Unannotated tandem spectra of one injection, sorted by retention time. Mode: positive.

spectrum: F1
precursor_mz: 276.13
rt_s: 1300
mz: [258.004,230.211,216.126,248.018,259.002,234.239,257.222,232.145,217.158,231.220,185.960,261.137,174.077,162.169,188.221,240.151,184.063,181.963,177.219,168.089,190.017,137.867,119.946,204.200,194.113,232.959,202.029,189.139]
h: [100,32,30,15,13,13,12,10,10,10,8,7,6,5,5,5,5,5,4,4,4,4,4,4,3,3,3,3]

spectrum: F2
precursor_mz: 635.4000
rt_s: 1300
mz: [617.122,463.341,600.228,604.928,599.328,590.613,570.989,459.131,591.353,553.226,618.100,451.346,562.327,378.980,427.321,509.403,378.233,541.419,561.367,454.902,537.297,410.964,537.912,425.389,484.344,457.373,475.242,534.976]
h: [100,57,25,18,18,17,14,12,10,10,9,9,9,8,8,7,7,7,6,6,5,5,5,5,5,5,5,4]

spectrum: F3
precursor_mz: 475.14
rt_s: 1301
mz: [456.182,457.147,430.231,430.979,376.238,429.267,460.264,438.263,412.231,415.031,432.320,392.158,455.393,439.123,360.257,413.234,411.205,445.322,458.087,292.850,295.300,461.073,377.328,421.309,289.007,328.925,428.132,406.663]
h: [100,97,28,17,17,16,14,14,10,10,8,8,7,7,7,7,7,6,6,6,5,5,5,5,5,5,5,5]

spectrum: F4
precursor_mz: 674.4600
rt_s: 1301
mz: [657.153,656.212,199.256,655.278,630.780,630.064,547.374,613.135,643.015,250.024,585.594,431.161,541.297,593.665,308.101,658.933,591.330,608.399,472.922,587.311,469.202,629.142,430.080,637.316,281.043,638.022,409.881,600.282]
h: [100,79,50,47,47,19,19,18,17,17,17,16,16,14,13,13,12,11,11,11,11,11,8,8,7,7,7,6]

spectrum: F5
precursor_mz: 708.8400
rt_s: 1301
mz: [691.198,665.320,677.079,672.957,505.311,678.419,389.247,663.288,484.480,690.138,462.319,631.093,429.149,528.978,393.393,219.817,609.176,570.337,644.865,487.310,641.656,331.110,571.697,627.256,589.547,545.495,671.860,592.781]
h: [100,94,82,62,47,37,35,33,29,27,25,25,24,22,20,18,17,16,16,16,15,15,14,14,14,13,12,11]

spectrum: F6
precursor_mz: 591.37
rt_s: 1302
mz: [573.122,419.163,420.361,555.415,574.309,556.104,545.121,492.275,387.175,491.420,547.351,208.256,546.079,432.504,367.176,503.303,533.758,471.476,549.963,421.248,439.071,490.199,408.884,481.149,472.078,536.822,172.838,307.277]
h: [100,59,25,22,21,11,11,11,10,9,9,8,8,8,7,7,7,6,6,5,5,5,5,5,5,4,4,4]

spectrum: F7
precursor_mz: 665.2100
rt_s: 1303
mz: [403.335,646.610,647.342,537.328,618.115,618.838,317.208,585.266,629.040,635.299,628.272,621.276,630.209,340.097,521.473,569.220,603.352,573.233,648.558,591.087,627.390,494.140,477.357,435.232,541.252,410.327,530.998,561.734]
h: [100,58,42,42,24,21,21,17,16,16,16,13,12,12,11,11,11,10,10,9,9,9,9,8,8,7,7,6]

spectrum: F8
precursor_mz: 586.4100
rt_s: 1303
mz: [569.137,199.107,568.167,505.038,541.816,542.326,541.187,539.561,525.235,549.039,506.492,459.337,488.221,555.547,544.398,382.891,556.681,550.183,524.337,512.234,398.142,570.353,527.351,428.440,388.938,177.095,242.989,375.322]
h: [100,68,56,19,12,12,10,8,8,8,7,7,6,5,5,5,5,5,4,4,4,4,4,4,4,4,4,3]

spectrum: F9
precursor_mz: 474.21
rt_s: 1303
mz: [456.114,455.144,430.221,431.425,412.290,457.116,429.264,376.031,438.230,444.400,460.356,385.355,406.334,350.230,413.441,372.952,420.215,264.001,338.207,414.173,394.153,397.370,439.167,415.417,348.230,371.111,191.058,437.452]
h: [100,33,17,13,12,11,10,9,9,7,7,6,4,4,4,4,4,4,4,3,3,3,3,3,3,2,2,2]

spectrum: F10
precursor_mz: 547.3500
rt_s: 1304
mz: [529.086,375.279,511.413,530.067,504.235,485.221,420.201,457.326,401.241,515.164,449.311,538.396,503.121,501.024,315.136,530.633,475.015,492.982,510.236,502.275,355.414,461.127,451.249,339.305,465.087,383.340,499.221,470.903]
h: [100,73,23,23,22,19,12,11,10,9,9,9,9,8,8,8,8,7,7,7,6,6,6,6,6,5,5,5]

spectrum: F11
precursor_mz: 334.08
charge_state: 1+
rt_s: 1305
mz: [316.149,315.185,302.102,289.167,317.124,306.106,287.998,298.162,290.100,213.192,270.230,276.202,297.062,255.059,175.225,262.243,305.220,287.181,247.959,304.137,203.935,278.148,273.103,307.119,272.066,218.101,275.186,149.064]
h: [100,56,26,25,21,19,17,17,15,12,12,11,10,9,9,9,9,8,7,7,7,7,7,6,6,6,5,5]

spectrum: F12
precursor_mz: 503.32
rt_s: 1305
mz: [485.037,331.250,486.059,332.312,467.302,415.344,457.213,445.288,247.165,413.245,375.087,439.151,423.404,475.534,301.987,403.250,404.194,401.340,237.095,471.100,375.997,357.131,460.424,443.464,440.929,177.087,209.099,322.338]
h: [100,54,29,22,21,18,17,15,13,12,10,9,8,8,8,8,8,7,7,6,6,6,5,5,5,5,5,5]

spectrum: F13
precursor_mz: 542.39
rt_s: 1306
mz: [525.160,524.286,199.161,498.165,506.152,497.320,479.155,532.999,505.570,285.974,513.521,330.326,375.203,415.294,499.313,533.632,504.503,506.963,445.329,286.934,514.077,463.069,460.119,327.060,480.084,331.409,512.341,348.122]
h: [100,37,31,15,10,9,7,7,6,5,4,4,4,3,3,3,3,3,3,3,3,3,3,3,3,3,3,2]

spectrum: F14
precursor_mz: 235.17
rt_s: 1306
mz: [217.029,179.048,235.170,188.989,217.960,207.173,191.024,192.982,174.918,190.063,161.042,220.111,176.069,199.121,133.044,219.055,98.006,123.028,147.180,177.083,202.930,139.101,193.855,167.194,156.918,113.068,192.074,121.900]
h: [100,52,48,26,16,15,11,9,7,6,6,6,5,5,4,4,4,3,3,3,3,3,2,2,2,2,2,2]

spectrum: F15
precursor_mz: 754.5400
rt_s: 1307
mz: [695.369,736.056,350.025,571.517,718.434,737.101,487.325,716.248,708.896,642.820,437.209,536.172,408.115,680.442,710.311,686.300,685.108,493.542,444.132,292.222]
h: [100,17,11,10,10,7,4,3,3,3,3,2,2,2,2,2,2,1,1,1]

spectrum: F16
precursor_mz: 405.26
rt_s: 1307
mz: [387.162,261.166,359.099,369.157,270.879,388.184,347.153,345.212,307.298,341.411,289.237,329.142,372.806,193.138,332.233,201.115,278.262,377.222,233.279,245.243,265.087,349.180,321.164,252.287,357.281,318.666,191.997,293.150]
h: [100,15,10,8,7,7,6,6,6,5,5,3,3,3,3,3,3,3,2,2,2,2,2,2,2,2,2,2]

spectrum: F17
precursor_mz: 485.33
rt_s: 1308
mz: [467.088,449.217,421.093,439.318,468.401,425.424,396.962,357.126,476.773,443.276,442.160,455.166,427.243,467.819,410.085,445.327,431.776,167.074,429.138,441.156,223.245,393.334,350.369,205.051,387.150,300.340,286.939,153.201]
h: [100,50,16,9,7,7,7,6,6,6,6,6,5,5,5,4,4,4,4,3,3,3,3,3,3,3,3,3]

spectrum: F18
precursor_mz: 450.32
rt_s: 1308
mz: [432.157,433.118,405.219,387.219,406.047,404.186,420.043,431.176,414.246,407.193,189.229,403.357,333.300,366.372,389.353,392.394,250.219,415.222,229.998,397.157,418.657,359.413,360.155,347.368,314.219,391.170,385.364,371.080]
h: [100,67,22,20,15,13,11,11,11,10,9,9,9,8,6,6,6,6,6,5,5,5,4,4,4,4,4,4]

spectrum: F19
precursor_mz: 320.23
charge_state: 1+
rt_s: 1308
mz: [302.076,274.020,284.247,180.221,302.965,260.310,292.232,278.069,276.206,258.182,261.070,275.244,198.236,199.123,290.137,100.017,230.913,243.213,242.102,234.246,266.158,240.027,225.081,199.979,304.255,306.047,148.071,262.053]
h: [100,25,13,13,13,9,7,6,5,4,4,4,4,4,3,3,3,3,3,3,3,3,3,3,2,2,2,2]

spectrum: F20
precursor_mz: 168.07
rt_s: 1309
mz: [125.980,150.001,138.000,139.936,123.985,150.955,107.955,97.963,126.995,108.849,125.101,122.078,136.107,109.957,123.085,98.903,132.122]
h: [100,55,25,23,20,14,11,10,10,9,5,4,4,4,3,1,1]

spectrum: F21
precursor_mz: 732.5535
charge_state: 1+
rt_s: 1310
mz: [714.234,478.485,519.661,615.159,496.482,692.801,701.307,616.822,618.143,532.227,345.149,715.370,700.004,656.122,696.337,696.860,610.120,650.609,583.280,657.291,723.106,314.289,234.794,341.333]
h: [100,58,58,49,43,40,36,33,33,32,31,30,28,28,26,25,22,19,15,14,14,9,9,7]

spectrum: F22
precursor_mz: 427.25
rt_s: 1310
mz: [409.065,408.154,410.061,391.176,381.091,268.964,383.212,329.363,248.182,382.351,392.431,368.263,369.286,363.263,367.021,320.944,362.139,399.147,341.114,299.220,397.245,271.211,384.203,381.840,361.408,364.080,286.803,385.230]
h: [100,28,21,18,18,16,13,8,6,6,6,6,6,5,5,5,5,5,5,5,4,4,4,4,4,4,4,4]

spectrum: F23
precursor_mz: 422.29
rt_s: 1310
mz: [405.084,387.161,404.103,386.438,377.169,359.251,378.285,369.053,376.108,335.188,265.306,362.987,379.961,358.046,387.804,205.249,381.134,395.226,360.137,200.088,403.403,196.162,239.240,243.244,357.382,315.341,274.868,308.081]
h: [100,74,36,7,5,5,5,5,4,4,2,2,2,2,2,2,1,1,1,1,1,1,1,1,1,1,1,1]

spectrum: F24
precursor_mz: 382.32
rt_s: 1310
mz: [364.156,365.091,337.153,336.346,373.703,345.856,322.257,187.952,320.173,355.067,251.185,319.279,339.144,300.152,338.265,308.328,293.057,347.125,220.111,318.076,352.310,226.986,361.391,306.837,217.142,308.973,304.213,121.006]
h: [100,24,21,14,13,12,10,9,8,7,7,6,6,6,5,5,5,5,5,5,5,5,4,4,4,4,4,3]

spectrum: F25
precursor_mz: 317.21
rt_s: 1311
mz: [299.108,281.307,271.230,300.133,289.077,285.115,257.067,272.907,260.986,239.192,255.160,272.260,158.158,219.234,263.098,205.067,287.288,227.234,247.170,229.103,163.102,245.106,224.948,253.190,201.186,190.170,149.164,243.266]
h: [100,18,17,13,12,10,10,9,8,6,5,5,4,4,4,4,4,4,3,3,3,3,3,3,2,2,2,2]

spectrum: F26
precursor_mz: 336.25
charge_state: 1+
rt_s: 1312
mz: [318.169,319.068,300.335,290.267,309.376,292.249,276.291,274.232,295.318,291.208,306.291,205.993,165.102,294.048,204.249,272.055,321.097,209.128,269.279,327.727,308.322,256.258,301.326,243.180,277.984,176.165,276.814,262.265]
h: [100,68,20,19,10,10,9,8,8,7,7,6,6,5,5,5,4,4,4,4,4,4,4,3,3,3,2,2]

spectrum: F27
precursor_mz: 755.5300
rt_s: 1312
mz: [696.414,572.504,738.370,675.101,755.530,692.281,737.262,711.674,707.572,718.898,411.261,365.245,719.642,701.325,642.161,552.560,402.005,409.241,280.259,443.202,310.370,258.156,407.039,571.506,583.273,457.000,698.034,587.611]
h: [100,25,20,20,19,19,19,17,17,15,13,10,10,10,9,9,9,9,9,9,9,8,8,8,6,5,4,4]

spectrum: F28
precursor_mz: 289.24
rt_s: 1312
mz: [271.072,243.057,272.194,245.063,215.135,229.193,253.175,233.189,189.050,260.819,202.972,244.170,147.124,231.115,247.152,217.085,259.261,257.055,187.004,214.105,270.292,248.099,246.182,175.080,227.275,205.067,151.073,241.185]
h: [100,22,18,14,13,12,11,10,9,9,8,7,7,6,5,5,5,4,4,4,4,4,4,4,3,3,3,3]

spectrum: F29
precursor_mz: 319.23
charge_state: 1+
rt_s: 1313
mz: [301.113,273.103,255.187,302.192,283.186,261.174,289.163,291.243,217.058,277.983,263.130,189.201,275.321,241.183,287.070,277.128,158.916,258.982,221.184,269.098,137.167,300.078,242.933,232.130,233.238,207.124,191.993,235.012]
h: [100,10,7,6,5,5,4,4,3,3,2,2,2,2,2,2,2,2,2,2,2,2,2,2,1,1,1,1]

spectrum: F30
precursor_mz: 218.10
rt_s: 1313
mz: [200.082,167.933,186.165,125.996,176.047,201.099,176.951,190.084,137.959,172.133,182.023,174.092,189.240,139.911,158.026,159.951,84.033,198.951,197.112,135.128,203.199,202.258,111.078,159.149,162.079,136.031,198.056,95.011]
h: [100,66,41,29,28,17,16,15,15,14,13,10,8,8,8,6,6,5,4,4,3,3,3,3,3,3,2,2]

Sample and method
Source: Ircinia campana
Mass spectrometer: 7T LTQ FT Ultra, Thermo Fisher Scientific
Setting: near-shore hard bottom reef
Method: reverse phase LC, positive ESI, FT-ICR
Treatment: inhalant reef water
Material: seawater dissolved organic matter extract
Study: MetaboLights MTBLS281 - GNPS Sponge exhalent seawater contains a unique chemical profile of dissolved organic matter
